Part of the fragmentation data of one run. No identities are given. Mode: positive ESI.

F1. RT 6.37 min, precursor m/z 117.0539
{"ms2": [[117.0564,2],[102.9695,12],[84.9589,100],[56.9643,93]]}

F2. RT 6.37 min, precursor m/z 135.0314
{"ms2": [[107.0001,4],[102.9695,12],[88.9897,4],[84.9590,100],[79.0536,3],[70.9796,5],[56.9643,40]]}

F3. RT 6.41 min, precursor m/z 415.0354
{"ms2": [[415.0349,21],[345.0237,4],[344.9747,100],[331.2138,8],[326.9648,8],[313.2036,14],[295.1954,2],[91.0564,96],[73.0460,71],[61.0098,4]]}

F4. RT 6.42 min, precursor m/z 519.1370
{"ms2": [[415.0351,8],[359.0278,8],[344.9753,26],[299.0603,100],[281.0504,11],[239.0933,8],[167.0542,43],[149.0437,18],[91.0565,22],[73.0460,19]]}

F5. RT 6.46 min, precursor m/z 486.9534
{"ms2": [[377.0411,3],[359.0292,11],[349.0459,2],[309.9655,11],[291.9552,14],[246.0037,56],[230.0092,9],[227.9933,100],[206.2161,2],[96.9564,11]]}

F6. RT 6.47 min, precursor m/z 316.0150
{"ms2": [[305.9948,47],[287.9838,44],[242.0323,60],[224.0219,100],[208.0269,23],[206.0116,15],[198.0426,44],[196.0269,55],[180.0325,27],[178.0163,27]]}

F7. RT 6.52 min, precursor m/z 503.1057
{"ms2": [[416.0358,22],[345.9755,40],[344.9753,26],[300.0612,100],[299.0604,83],[168.0549,32],[167.0544,98],[149.0440,49],[91.0566,52],[73.0462,48]]}

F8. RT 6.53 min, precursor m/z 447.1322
{"ms2": [[402.1109,5],[316.0592,4],[279.0640,29],[261.0536,100],[243.0434,12],[235.0744,9],[217.0638,28],[215.0483,6],[192.0324,5],[174.0218,7]]}

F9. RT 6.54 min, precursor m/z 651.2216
{"ms2": [[447.1310,45],[430.1052,13],[402.1097,12],[316.0591,7],[293.0790,14],[279.0636,100],[275.0694,6],[261.0533,62],[235.0740,18],[188.0696,9]]}

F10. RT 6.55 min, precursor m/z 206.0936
{"ms2": [[189.0731,49],[171.0625,11],[160.0941,11],[147.0625,100],[146.0592,28],[145.0833,27],[144.0766,10],[133.0833,13],[119.0677,47],[118.0642,20]]}

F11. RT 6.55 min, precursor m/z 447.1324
{"ms2": [[403.1136,11],[280.0669,32],[279.0638,30],[262.0565,96],[261.0534,100],[244.0464,12],[243.0434,11],[235.0742,13],[218.0668,24],[217.0637,32]]}

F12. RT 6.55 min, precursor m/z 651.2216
{"ms2": [[448.1347,31],[447.1315,16],[316.0571,10],[280.0670,16],[279.0633,24],[262.0564,44],[261.0536,100],[243.0430,12],[217.0635,17],[188.0695,20]]}

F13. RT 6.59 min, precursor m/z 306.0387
{"ms2": [[279.0636,35],[261.0533,100],[235.0739,21],[217.0635,44],[215.0479,18],[192.0320,23],[174.0213,22],[132.0796,28],[101.9488,37],[56.9642,18]]}

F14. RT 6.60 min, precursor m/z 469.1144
{"ms2": [[469.1138,100],[357.0604,5],[339.0489,43],[338.0419,4],[301.0452,11],[283.0352,50],[282.9994,2],[130.0643,3]]}

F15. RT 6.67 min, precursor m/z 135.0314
{"ms2": [[120.9799,2],[107.0000,6],[102.9694,13],[88.9897,5],[84.9589,100],[79.0536,2],[70.9795,6],[56.9643,38]]}

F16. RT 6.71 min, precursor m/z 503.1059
{"ms2": [[345.9748,30],[344.9749,25],[300.0612,100],[299.0607,80],[168.0554,27],[167.0544,83],[149.0439,34],[107.9659,23],[91.0566,44],[73.0462,38]]}

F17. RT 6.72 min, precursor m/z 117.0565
{"ms2": [[117.0564,16],[115.0534,3],[102.9694,12],[91.0534,3],[90.0456,7],[89.0378,3],[84.9589,100],[56.9643,98]]}

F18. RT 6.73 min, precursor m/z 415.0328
{"ms2": [[415.0354,24],[399.0055,3],[345.0238,3],[344.9751,99],[331.2130,7],[326.9659,6],[313.2034,13],[295.1937,4],[91.0565,100],[73.0461,75]]}

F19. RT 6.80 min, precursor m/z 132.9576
{"ms2": [[123.0130,15],[119.0181,17],[105.0690,8],[105.0025,100],[104.9070,10],[91.0232,5],[86.9920,73],[72.9365,5],[68.9816,45],[56.9418,7]]}

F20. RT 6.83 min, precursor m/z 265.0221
{"ms2": [[257.0322,7],[239.0214,8],[213.0423,5],[211.0267,80],[195.0320,5],[193.0163,100],[175.0062,3],[84.9591,20],[57.0695,3],[56.9644,9]]}

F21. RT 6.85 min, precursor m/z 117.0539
{"ms2": [[117.0565,3],[102.9695,12],[84.9590,100],[56.9643,93]]}

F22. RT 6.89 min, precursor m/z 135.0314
{"ms2": [[120.9799,2],[107.0001,5],[102.9695,12],[88.9898,5],[84.9590,100],[79.0536,3],[70.9796,6],[56.9643,40]]}

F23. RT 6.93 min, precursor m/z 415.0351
{"ms2": [[415.0347,20],[344.9745,95],[344.9260,4],[331.2146,6],[326.9651,6],[313.2031,12],[295.1928,4],[107.9658,4],[91.0564,100],[73.0460,61]]}

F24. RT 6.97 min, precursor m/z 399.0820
{"ms2": [[399.0823,23],[373.1032,7],[273.0833,4],[273.0494,100],[255.0388,96],[237.0286,12],[219.0180,4],[161.0283,6],[154.0275,5],[56.9644,4]]}

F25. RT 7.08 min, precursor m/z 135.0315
{"ms2": [[120.9797,3],[106.9999,7],[102.9693,14],[95.0483,2],[88.9897,5],[84.9588,100],[79.0534,3],[70.9795,5],[56.9643,42]]}

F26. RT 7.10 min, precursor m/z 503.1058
{"ms2": [[415.0341,16],[359.0262,13],[344.9747,29],[299.0603,100],[281.0501,11],[239.0938,16],[167.0546,64],[149.0441,30],[91.0568,26],[73.0464,25]]}

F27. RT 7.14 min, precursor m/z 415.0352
{"ms2": [[415.0345,23],[344.9748,100],[331.2138,7],[326.9660,5],[313.2032,18],[295.1919,4],[107.9658,5],[91.0565,98],[80.9473,4],[73.0461,65]]}

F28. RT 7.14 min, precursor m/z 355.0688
{"ms2": [[286.0089,68],[285.0086,20],[269.9783,12],[107.9659,8],[92.0562,13],[91.0566,100],[74.0498,7],[74.0457,9],[73.0461,60],[72.0802,7]]}

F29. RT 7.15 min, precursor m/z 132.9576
{"ms2": [[123.0130,16],[119.0181,17],[105.0691,9],[105.0025,100],[104.9070,9],[91.0233,5],[86.9920,77],[72.9365,5],[68.9816,46],[56.9418,8]]}

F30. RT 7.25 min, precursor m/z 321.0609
{"ms2": [[269.1023,100],[251.0917,100],[239.0921,34],[233.0818,7],[227.0185,11],[183.0292,12],[165.0188,6],[98.9834,12],[95.0848,8],[56.9642,12]]}

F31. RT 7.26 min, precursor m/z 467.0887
{"ms2": [[415.1297,68],[397.1195,27],[391.0572,100],[373.0469,95],[371.1404,46],[355.0378,17],[353.1300,58],[329.0566,27],[303.0779,23],[285.0670,32]]}

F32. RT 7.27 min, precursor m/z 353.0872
{"ms2": [[339.2198,9],[339.0707,28],[321.2065,5],[269.1020,97],[251.0916,100],[239.0914,21],[233.0817,5],[227.0192,5],[183.0294,12],[96.9567,6]]}

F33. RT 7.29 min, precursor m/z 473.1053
{"ms2": [[404.1417,10],[359.8609,3],[270.1041,3],[200.9222,3],[176.0366,39],[175.0332,100],[107.9826,3],[91.0567,4]]}

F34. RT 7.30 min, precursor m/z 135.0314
{"ms2": [[120.9799,2],[107.0001,6],[102.9695,13],[88.9898,7],[84.9590,100],[79.0536,3],[70.9796,8],[56.9643,43]]}

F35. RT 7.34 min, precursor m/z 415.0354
{"ms2": [[415.0353,21],[344.9748,86],[331.2134,10],[326.9655,4],[313.2034,7],[105.0719,4],[91.0564,100],[73.0460,43],[62.9893,3],[61.0099,3]]}

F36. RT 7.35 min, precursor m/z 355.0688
{"ms2": [[286.0087,67],[285.0084,22],[269.9777,13],[268.9773,7],[92.0560,12],[91.0566,100],[74.0497,8],[74.0457,10],[73.0462,67],[72.0802,6]]}

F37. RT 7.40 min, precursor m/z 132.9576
{"ms2": [[123.0129,16],[119.0180,18],[105.0690,8],[105.0024,100],[104.9070,9],[91.0232,5],[86.9919,78],[72.9365,4],[68.9815,49],[56.9418,7]]}

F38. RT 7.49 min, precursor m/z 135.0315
{"ms2": [[120.9799,2],[107.0001,6],[102.9695,12],[95.0484,2],[88.9898,6],[84.9590,100],[79.0535,3],[70.9796,8],[56.9643,43]]}

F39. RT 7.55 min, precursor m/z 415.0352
{"ms2": [[415.0350,25],[344.9749,99],[331.2139,7],[326.9659,6],[313.2033,14],[107.9662,4],[91.0565,100],[80.9471,3],[73.0460,67],[61.0099,4]]}

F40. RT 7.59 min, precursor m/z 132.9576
{"ms2": [[123.0130,16],[119.0180,17],[105.0690,8],[105.0024,100],[104.9070,9],[91.0232,5],[86.9920,74],[72.9365,5],[68.9815,45],[56.9417,7]]}

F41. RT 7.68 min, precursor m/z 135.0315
{"ms2": [[107.0001,7],[102.9695,13],[88.9898,7],[84.9590,100],[79.0536,3],[70.9796,9],[56.9643,42]]}

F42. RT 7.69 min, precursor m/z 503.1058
{"ms2": [[416.0346,22],[345.9756,39],[344.9755,25],[300.0611,100],[299.0605,74],[168.0550,34],[167.0545,86],[149.0439,44],[91.0566,51],[73.0462,36]]}

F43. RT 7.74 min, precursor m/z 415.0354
{"ms2": [[415.0346,22],[344.9747,100],[331.0722,16],[326.9649,8],[313.2031,13],[313.0613,7],[254.0317,6],[210.0421,7],[91.0564,95],[73.0460,68]]}

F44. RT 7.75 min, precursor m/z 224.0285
{"ms2": [[224.0282,23],[210.0425,100],[192.0321,36],[180.0379,2],[70.9797,2],[62.9811,4],[56.9642,45]]}

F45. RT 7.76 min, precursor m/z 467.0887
{"ms2": [[433.1406,23],[415.1306,100],[391.0573,51],[373.0471,44],[371.1407,80],[353.1302,57],[303.0779,36],[301.0620,27],[285.0673,32],[267.0581,18]]}

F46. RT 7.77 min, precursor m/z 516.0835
{"ms2": [[516.0865,38],[464.1252,36],[446.1148,100],[428.1055,27],[422.0416,80],[404.0313,37],[378.0531,38],[303.0779,28],[291.9791,17],[285.0673,37]]}

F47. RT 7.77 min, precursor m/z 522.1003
{"ms2": [[522.1030,39],[410.0496,10],[392.0398,7],[388.0682,29],[370.0577,34],[298.0728,9],[276.0152,28],[258.0045,46],[224.0288,25],[175.0335,100]]}

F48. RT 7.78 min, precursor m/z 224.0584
{"ms2": [[224.0578,6],[210.0427,100],[210.0110,3],[192.0323,13],[183.0320,2],[70.9798,2],[62.9813,4],[56.9643,62]]}

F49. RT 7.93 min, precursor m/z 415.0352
{"ms2": [[415.0347,25],[345.0245,2],[344.9747,100],[344.9261,3],[331.2134,6],[326.9668,7],[313.2031,11],[91.0564,91],[73.0460,67],[61.0099,3]]}

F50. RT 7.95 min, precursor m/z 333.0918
{"ms2": [[289.1021,7],[279.1180,55],[261.1077,53],[243.0974,13],[238.0918,20],[237.1077,11],[220.0810,100],[219.0970,33],[202.0707,31],[144.0802,4]]}

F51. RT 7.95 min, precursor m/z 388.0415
{"ms2": [[388.0421,27],[344.0514,18],[303.0252,25],[277.0848,58],[259.0742,100],[206.0474,17],[192.0324,12],[184.0723,33],[116.0012,14],[97.9905,18]]}

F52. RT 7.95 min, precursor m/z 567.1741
{"ms2": [[567.1730,5],[344.1266,18],[291.1006,5],[277.0847,100],[259.0743,26],[224.0580,4],[210.0425,5],[206.0476,5],[178.0376,5],[160.0271,5]]}

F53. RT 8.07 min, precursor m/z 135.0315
{"ms2": [[106.9999,7],[102.9693,13],[95.0482,2],[88.9897,7],[84.9589,100],[79.0535,3],[70.9795,11],[56.9643,45]]}

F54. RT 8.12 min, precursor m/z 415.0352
{"ms2": [[415.0354,19],[344.9748,100],[331.2143,6],[326.9641,6],[313.2029,12],[107.9653,5],[91.0564,91],[80.9472,3],[73.0460,67],[61.0100,3]]}

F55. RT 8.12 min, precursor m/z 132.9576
{"ms2": [[123.0130,16],[119.0181,17],[105.0691,6],[105.0025,100],[104.9070,9],[91.0233,6],[86.9920,78],[72.9365,4],[68.9816,46],[56.9418,7]]}

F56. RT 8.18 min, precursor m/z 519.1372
{"ms2": [[415.0344,10],[359.0262,9],[344.9749,24],[299.0601,100],[281.0504,11],[239.0935,12],[167.0545,43],[149.0440,22],[91.0567,24],[73.0463,22]]}

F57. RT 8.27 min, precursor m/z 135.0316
{"ms2": [[120.9798,2],[107.0000,8],[102.9694,12],[88.9898,8],[84.9589,100],[79.0535,3],[70.9796,11],[56.9643,46]]}

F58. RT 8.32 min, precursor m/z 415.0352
{"ms2": [[415.0348,21],[344.9746,100],[344.9259,3],[331.2135,9],[326.9653,7],[313.2030,15],[107.9657,5],[91.0564,99],[80.9470,3],[73.0460,68]]}

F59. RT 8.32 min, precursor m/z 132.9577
{"ms2": [[123.0130,16],[119.0180,17],[105.0690,7],[105.0025,100],[104.9070,9],[91.0232,5],[86.9920,76],[72.9365,5],[68.9816,46],[56.9418,7]]}

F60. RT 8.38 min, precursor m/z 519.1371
{"ms2": [[415.0350,9],[359.0274,10],[344.9753,25],[299.0605,100],[281.0506,10],[239.0937,10],[167.0546,44],[149.0441,19],[91.0567,23],[73.0463,21]]}

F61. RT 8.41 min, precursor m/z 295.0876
{"ms2": [[281.0717,58],[271.1211,3],[271.0876,100],[267.9294,3],[267.0928,3],[253.0770,62],[235.0672,7],[195.0863,4],[84.9591,8],[56.9645,13]]}

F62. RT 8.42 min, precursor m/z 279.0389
{"ms2": [[173.0110,3],[149.0223,16],[112.9902,2],[102.9694,12],[95.0847,3],[84.9589,100],[81.0691,5],[67.0536,4],[57.0695,3],[56.9643,7]]}

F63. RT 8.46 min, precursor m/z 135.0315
{"ms2": [[107.0001,8],[102.9695,13],[95.0484,2],[88.9898,9],[84.9590,100],[79.0536,3],[70.9797,12],[56.9643,45]]}

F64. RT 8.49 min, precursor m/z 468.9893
{"ms2": [[454.9742,21],[409.0065,8],[393.0253,35],[375.0171,51],[365.9210,8],[357.0078,10],[295.0623,6],[284.9705,65],[266.9598,100],[248.9490,11]]}

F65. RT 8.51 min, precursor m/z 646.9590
{"ms2": [[568.0110,4],[488.0481,4],[477.9575,5],[408.0951,3],[379.9906,3],[233.9878,44],[233.0250,3],[232.9845,100],[154.0312,6],[153.0278,17]]}

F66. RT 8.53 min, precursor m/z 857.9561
{"ms2": [[567.9977,5],[488.0517,5],[476.9585,3],[396.9997,3],[378.9920,5],[336.7469,3],[233.9879,31],[232.9845,100],[154.0312,5],[153.0278,16]]}

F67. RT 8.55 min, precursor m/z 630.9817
{"ms2": [[486.2599,5],[460.9784,7],[381.0204,21],[264.2671,7],[232.9844,100],[181.1305,5],[153.0279,15],[148.9769,5],[77.9021,6]]}

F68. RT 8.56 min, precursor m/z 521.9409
{"ms2": [[503.5030,4],[302.0580,5],[301.0590,10],[300.0608,6],[299.0594,6],[265.2696,4],[232.9845,100],[167.0540,6],[153.0276,12],[91.0565,7]]}

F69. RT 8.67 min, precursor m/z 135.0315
{"ms2": [[120.9799,2],[107.0001,9],[102.9694,13],[88.9898,9],[84.9590,100],[79.0535,3],[70.9796,13],[56.9643,48]]}

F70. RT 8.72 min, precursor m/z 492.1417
{"ms2": [[471.8711,8],[317.1131,100],[316.1100,40],[284.1331,15],[265.0848,7],[169.0505,15],[168.0468,29],[150.0730,10],[149.0701,30],[107.9661,34]]}

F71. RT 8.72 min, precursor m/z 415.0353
{"ms2": [[415.0355,18],[345.0232,3],[344.9750,100],[331.2136,7],[326.9652,7],[313.2033,13],[107.9657,5],[91.0565,89],[73.0460,63],[61.0099,3]]}

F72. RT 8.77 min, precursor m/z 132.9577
{"ms2": [[123.0130,15],[119.0180,19],[105.0690,7],[105.0024,100],[104.9070,9],[91.0232,5],[86.9920,79],[72.9365,5],[68.9815,48],[56.9417,7]]}

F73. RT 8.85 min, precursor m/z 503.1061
{"ms2": [[345.9753,29],[344.9754,24],[300.0611,100],[299.0606,86],[168.0549,32],[167.0544,88],[149.0440,40],[107.9659,30],[91.0566,52],[73.0462,41]]}

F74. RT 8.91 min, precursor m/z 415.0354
{"ms2": [[415.0353,22],[344.9750,100],[331.2142,6],[326.9665,8],[313.2034,14],[107.9659,6],[91.0565,96],[80.9470,3],[73.0461,65],[61.0100,4]]}

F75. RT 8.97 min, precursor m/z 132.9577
{"ms2": [[123.0130,16],[119.0181,19],[105.0691,6],[105.0025,100],[104.9070,8],[101.0076,4],[91.0233,6],[86.9920,78],[68.9816,47],[56.9418,7]]}

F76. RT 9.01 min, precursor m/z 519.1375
{"ms2": [[415.0358,8],[359.0264,10],[344.9754,24],[299.0605,100],[281.0504,11],[239.0937,10],[167.0544,46],[149.0437,17],[91.0565,23],[73.0460,24]]}

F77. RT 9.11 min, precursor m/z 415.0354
{"ms2": [[415.0352,24],[344.9750,100],[331.2143,7],[326.9655,7],[313.2035,14],[107.9658,6],[91.0565,96],[89.0590,3],[80.9471,5],[73.0461,66]]}

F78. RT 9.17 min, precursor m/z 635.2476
{"ms2": [[635.2471,100],[595.0276,6],[459.2132,14],[437.2354,17],[359.9329,6],[309.1285,9],[265.1014,9],[239.0844,12],[195.0587,6],[107.9657,15]]}

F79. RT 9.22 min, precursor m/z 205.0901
{"ms2": [[205.0897,92],[189.0423,16],[183.0766,100],[163.0267,49],[161.0636,92],[139.0505,57],[126.0428,31],[119.0006,29],[100.9901,22],[56.9643,39]]}

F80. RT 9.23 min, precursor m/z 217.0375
{"ms2": [[207.0527,5],[189.0425,8],[179.0580,2],[171.0313,2],[161.0474,8],[120.9800,3],[102.9695,13],[84.9590,100],[56.9643,54],[55.0539,3]]}

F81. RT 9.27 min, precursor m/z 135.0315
{"ms2": [[107.0483,2],[107.0001,9],[102.9695,13],[95.0484,3],[88.9899,11],[84.9590,100],[79.0536,3],[70.9797,17],[56.9643,50]]}

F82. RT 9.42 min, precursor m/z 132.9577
{"ms2": [[123.0130,15],[119.0181,17],[105.0690,6],[105.0025,100],[104.9070,8],[91.0233,5],[86.9920,75],[72.9365,4],[68.9816,46],[56.9418,6]]}

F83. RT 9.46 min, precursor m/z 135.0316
{"ms2": [[120.9799,2],[107.0001,10],[102.9695,13],[95.0484,3],[88.9899,12],[84.9590,100],[79.0536,4],[70.9797,19],[56.9644,53]]}

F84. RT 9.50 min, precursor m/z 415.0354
{"ms2": [[415.0353,22],[344.9748,100],[331.2137,8],[326.9661,6],[313.2029,15],[295.1949,4],[107.9657,7],[91.0564,100],[80.9469,4],[73.0460,69]]}

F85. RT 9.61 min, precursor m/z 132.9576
{"ms2": [[123.0130,14],[119.0181,19],[105.0690,6],[105.0025,100],[104.9070,8],[91.0233,5],[86.9920,76],[72.9365,4],[68.9816,50],[56.9418,6]]}

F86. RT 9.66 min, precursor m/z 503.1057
{"ms2": [[345.9757,34],[344.9737,32],[300.0613,100],[299.0607,100],[168.0550,35],[167.0544,97],[149.0440,44],[107.9660,31],[91.0566,56],[73.0462,39]]}

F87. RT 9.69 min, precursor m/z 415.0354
{"ms2": [[415.0352,20],[344.9750,100],[331.2136,7],[326.9648,7],[313.2035,15],[107.9657,6],[91.0565,95],[80.9473,3],[73.0460,63],[61.0100,3]]}

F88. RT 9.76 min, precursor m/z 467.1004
{"ms2": [[467.1005,98],[409.1867,88],[365.1478,52],[277.0947,54],[251.0781,43],[233.0685,71],[207.0525,46],[189.0422,29],[107.9660,100],[80.9472,23]]}

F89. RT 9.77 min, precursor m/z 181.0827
{"ms2": [[163.0383,11],[149.0227,21],[135.0435,2],[124.0499,5],[121.0278,4],[120.9803,2],[102.9697,12],[84.9592,100],[65.0382,2],[56.9645,10]]}

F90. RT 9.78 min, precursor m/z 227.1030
{"ms2": [[227.1030,100],[207.0530,41],[205.0898,85],[189.0424,20],[183.0768,58],[163.0268,50],[161.0637,55],[139.0506,35],[100.9903,20],[56.9644,26]]}

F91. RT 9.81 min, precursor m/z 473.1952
{"ms2": [[473.1951,100],[283.1443,6],[107.9661,21],[88.1133,5],[81.9589,6],[80.9474,14]]}

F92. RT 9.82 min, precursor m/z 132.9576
{"ms2": [[123.0130,15],[119.0181,18],[105.0691,6],[105.0025,100],[104.9070,8],[91.0233,5],[86.9920,76],[72.9365,4],[68.9816,46],[56.9418,7]]}

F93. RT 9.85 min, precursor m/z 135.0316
{"ms2": [[120.9799,2],[107.0001,10],[102.9695,12],[95.0484,3],[88.9899,13],[84.9590,100],[79.0536,4],[70.9797,20],[56.9644,56]]}

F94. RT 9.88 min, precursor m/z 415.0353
{"ms2": [[415.0349,22],[344.9749,98],[331.2152,6],[326.9649,9],[313.2036,13],[107.9658,7],[91.0565,100],[80.9473,4],[73.0461,65],[61.0100,3]]}

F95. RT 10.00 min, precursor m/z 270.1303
{"ms2": [[270.1298,100],[242.0400,7],[224.0300,13],[211.0267,9],[206.0198,6],[102.0905,5],[84.9589,19],[81.0694,5]]}

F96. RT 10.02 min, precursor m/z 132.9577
{"ms2": [[123.0130,16],[119.0181,18],[105.0691,6],[105.0025,100],[104.9070,8],[91.0233,5],[86.9920,75],[72.9365,4],[68.9816,48],[56.9418,6]]}

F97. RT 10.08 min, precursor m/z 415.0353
{"ms2": [[415.0348,21],[344.9748,100],[331.2140,7],[326.9653,8],[313.2032,13],[185.0962,4],[107.9656,5],[91.0565,96],[80.9471,4],[73.0460,67]]}

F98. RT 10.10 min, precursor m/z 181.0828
{"ms2": [[163.0380,11],[149.0224,21],[135.0431,2],[133.0274,2],[124.0496,4],[121.0275,4],[102.9694,12],[84.9589,100],[65.0381,2],[56.9643,9]]}

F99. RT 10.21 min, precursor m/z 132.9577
{"ms2": [[123.0130,15],[119.0181,19],[105.0691,6],[105.0025,100],[104.9070,8],[91.0233,6],[86.9920,77],[72.9365,4],[68.9816,46],[56.9418,7]]}

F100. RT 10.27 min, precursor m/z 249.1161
{"ms2": [[249.1158,100],[233.0686,26],[227.1029,58],[207.0530,29],[205.0898,30],[189.0425,16],[183.0767,20],[163.0268,29],[161.0637,29],[139.0506,18]]}

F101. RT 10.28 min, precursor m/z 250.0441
{"ms2": [[250.0441,100],[233.0690,14],[207.0530,17],[163.0267,23],[161.0642,15],[139.0509,14],[118.9707,100],[84.9590,34],[62.9812,74],[56.9644,23]]}

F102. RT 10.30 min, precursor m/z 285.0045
{"ms2": [[267.9781,45],[238.9989,5],[225.9674,100],[211.9882,4],[197.9726,5],[169.0511,4],[158.0829,7],[145.0514,5],[143.0720,24],[117.0564,33]]}

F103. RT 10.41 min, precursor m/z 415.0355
{"ms2": [[415.0353,22],[344.9750,100],[331.2139,9],[326.9658,9],[313.2039,16],[107.9659,6],[91.0565,93],[80.9471,4],[73.0461,65],[61.0100,4]]}

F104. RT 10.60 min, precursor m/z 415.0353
{"ms2": [[415.0349,22],[345.0232,3],[344.9749,100],[331.2130,9],[326.9661,7],[313.2037,15],[107.9659,10],[91.0565,95],[80.9471,4],[73.0460,65]]}

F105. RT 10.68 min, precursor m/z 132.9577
{"ms2": [[123.0130,16],[119.0181,20],[105.0691,6],[105.0025,100],[104.9070,8],[91.0233,5],[86.9920,79],[72.9365,4],[68.9816,47],[56.9418,7]]}

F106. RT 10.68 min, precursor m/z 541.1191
{"ms2": [[541.1172,100],[497.2245,16],[483.2646,63],[321.1188,21],[277.0941,74],[251.0781,30],[233.0679,61],[207.0522,39],[189.0425,16],[107.9659,18]]}

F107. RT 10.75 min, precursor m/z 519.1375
{"ms2": [[415.0359,9],[359.0269,8],[344.9754,24],[299.0606,100],[281.0510,11],[239.0940,10],[167.0544,42],[149.0437,18],[91.0565,22],[73.0461,19]]}

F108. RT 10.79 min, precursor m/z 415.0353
{"ms2": [[415.0356,25],[344.9751,100],[331.2141,8],[326.9649,7],[313.2041,16],[295.1946,3],[107.9658,8],[91.0565,88],[80.9469,4],[73.0461,69]]}

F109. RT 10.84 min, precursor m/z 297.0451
{"ms2": [[297.0452,93],[285.0455,37],[283.0294,100],[269.0151,4],[266.9987,15],[237.0271,4],[98.9746,5],[84.9589,17],[73.0466,5],[57.0695,5]]}

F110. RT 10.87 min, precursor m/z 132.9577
{"ms2": [[123.0130,17],[119.0181,19],[105.0691,6],[105.0025,100],[104.9070,8],[101.0076,4],[91.0233,5],[86.9920,79],[68.9816,49],[56.9418,6]]}

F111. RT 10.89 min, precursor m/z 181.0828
{"ms2": [[163.0383,10],[149.0226,18],[135.0432,2],[124.0497,4],[121.0276,4],[120.9800,2],[102.9694,12],[84.9588,100],[56.9642,9]]}

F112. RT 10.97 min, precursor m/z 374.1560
{"ms2": [[374.1543,51],[178.0865,2],[177.0842,4],[176.0811,100],[148.0862,9],[148.0499,32]]}

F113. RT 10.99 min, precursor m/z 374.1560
{"ms2": [[361.0264,4],[240.1141,2],[177.0842,86],[176.0811,100],[149.0896,7],[149.0532,21],[148.0863,9],[148.0499,39],[91.0569,3],[73.0465,3]]}

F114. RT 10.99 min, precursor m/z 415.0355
{"ms2": [[415.0352,21],[344.9751,100],[331.2140,8],[326.9647,6],[313.2033,14],[295.1934,5],[107.9660,7],[91.0565,90],[80.9472,3],[73.0461,64]]}

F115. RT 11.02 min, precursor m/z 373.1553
{"ms2": [[373.1602,86],[359.0272,14],[177.0842,82],[176.0811,100],[149.0896,5],[149.0531,20],[148.0862,8],[148.0499,40],[91.0568,19],[73.0464,18]]}

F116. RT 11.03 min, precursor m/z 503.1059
{"ms2": [[416.0360,22],[345.9756,29],[300.0613,100],[299.0608,82],[168.0549,29],[167.0546,97],[149.0440,39],[107.9660,21],[91.0567,42],[73.0462,45]]}

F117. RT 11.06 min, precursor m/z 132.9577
{"ms2": [[123.0130,15],[119.0181,19],[105.0691,6],[105.0025,100],[104.9070,7],[101.0076,4],[91.0233,5],[86.9920,78],[68.9816,46],[56.9418,6]]}

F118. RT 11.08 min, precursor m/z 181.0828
{"ms2": [[163.0381,10],[149.0224,19],[135.0432,2],[124.0497,3],[121.0276,4],[120.9799,2],[102.9695,12],[84.9590,100],[56.9644,9]]}

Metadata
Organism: Homo sapiens
Instrument: Orbitrap Fusion Lumos
Extract: cold ethanol protein precipitation
Material: plasma (NIST RM 8231 suite)
Group: suite 1 material A
Method: C18 HSS T3, positive mode
Dataset: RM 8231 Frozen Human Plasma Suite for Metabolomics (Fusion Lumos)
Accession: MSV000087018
